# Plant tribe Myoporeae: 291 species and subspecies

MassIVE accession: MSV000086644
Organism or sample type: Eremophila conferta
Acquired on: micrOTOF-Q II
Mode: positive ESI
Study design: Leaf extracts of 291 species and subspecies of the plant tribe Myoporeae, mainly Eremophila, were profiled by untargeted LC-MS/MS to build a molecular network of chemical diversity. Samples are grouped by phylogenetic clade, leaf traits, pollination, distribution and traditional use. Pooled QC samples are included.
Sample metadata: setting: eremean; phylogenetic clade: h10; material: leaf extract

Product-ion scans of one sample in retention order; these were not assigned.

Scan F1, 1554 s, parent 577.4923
81.071	18
83.085	15
95.086	25
109.104	25
119.086	23
123.116	27
135.116	22
143.106	18
145.102	32
149.134	43
159.116	87
163.146	70
164.150	18
165.168	15
173.131	18
187.150	19
191.174	17
271.240	18
273.261	24
275.276	17
285.221	16
577.496	100

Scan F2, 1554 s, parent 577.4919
81.069	25
95.085	37
109.100	29
111.116	18
119.088	23
121.103	18
123.119	16
137.134	14
143.106	19
145.100	22
147.116	15
149.132	47
159.117	48
160.115	15
161.134	14
163.147	50
173.135	16
175.146	14
271.242	28
273.255	24
285.222	23
577.494	100

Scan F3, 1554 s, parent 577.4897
81.069	14
83.084	14
95.086	27
109.101	39
111.115	12
121.104	17
135.116	13
143.105	17
145.101	22
149.132	43
159.116	88
163.149	37
165.162	15
173.133	18
187.147	14
271.243	27
273.259	22
275.274	13
285.221	13
289.249	16
301.215	17
577.491	100

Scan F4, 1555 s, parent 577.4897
81.069	22
95.086	31
109.101	32
111.116	16
119.084	23
121.102	32
123.115	18
135.114	25
143.107	17
145.102	23
147.119	14
149.134	61
151.146	17
159.116	68
163.150	49
165.162	15
173.132	15
187.151	24
271.238	29
273.263	29
285.221	16
577.497	100

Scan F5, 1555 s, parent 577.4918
81.068	23
95.086	34
109.102	25
119.086	26
123.118	19
135.116	16
143.102	21
145.101	18
149.132	44
151.146	18
159.118	58
161.131	19
163.148	59
165.162	16
173.131	20
177.162	15
187.147	16
203.179	12
271.246	23
273.260	28
285.223	24
577.498	100

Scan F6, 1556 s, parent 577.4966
81.069	29
95.085	32
97.100	18
105.074	16
109.101	32
111.117	19
119.083	18
121.101	20
135.118	19
145.101	23
149.132	40
159.116	75
160.120	18
161.131	17
163.147	48
173.132	29
187.149	29
271.242	32
273.259	20
275.273	17
285.222	26
577.496	100

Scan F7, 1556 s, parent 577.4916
81.069	26
95.086	31
109.101	23
111.122	18
119.087	20
121.101	29
123.120	19
135.115	21
145.100	22
149.131	65
151.149	21
159.116	79
161.132	17
163.148	54
173.135	25
187.151	19
191.177	17
271.242	28
273.260	16
275.272	16
285.225	27
577.493	100

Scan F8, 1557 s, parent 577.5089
81.072	28
95.086	48
97.100	19
107.085	24
109.101	26
121.102	28
123.115	24
133.104	35
135.119	17
137.132	19
143.101	19
149.131	62
151.146	27
157.103	20
159.117	100
163.148	79
164.150	18
173.133	18
187.146	43
215.187	18
275.268	25
285.222	25

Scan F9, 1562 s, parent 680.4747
177.119	6
495.285	8
551.323	18
552.340	5
607.399	32
608.403	21
663.451	100
664.457	69
665.467	14

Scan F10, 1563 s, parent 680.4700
341.297	6
450.991	5
496.344	5
551.336	14
552.320	5
607.392	39
608.399	22
611.464	4
663.452	100
664.456	50
664.650	5
665.461	14

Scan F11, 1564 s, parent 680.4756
495.259	4
551.329	11
607.381	29
608.386	19
643.536	3
662.948	3
663.456	100
664.467	43
665.460	7

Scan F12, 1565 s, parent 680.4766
495.279	3
551.328	8
551.444	3
552.326	6
607.389	30
608.394	20
663.447	100
663.690	3
664.456	43
665.467	13

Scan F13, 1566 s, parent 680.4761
184.123	3
495.283	3
551.339	9
552.338	5
607.394	44
608.390	19
609.396	4
644.440	3
663.452	100
664.458	42
665.462	12
665.565	4
665.864	3
666.465	3

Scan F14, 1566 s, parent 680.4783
495.263	2
506.015	2
551.326	8
552.327	2
607.388	35
608.388	10
609.407	3
609.491	3
619.074	2
663.452	100
664.464	37
665.471	7
665.604	2

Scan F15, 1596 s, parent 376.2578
101.071	6
208.181	7
292.206	13
293.187	5
294.186	7
302.180	11
358.257	5
376.262	100

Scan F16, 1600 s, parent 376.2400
292.200	100
293.194	44
302.178	76
358.242	48

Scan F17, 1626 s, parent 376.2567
209.135	6
292.198	18
293.190	6
302.189	19
376.257	100
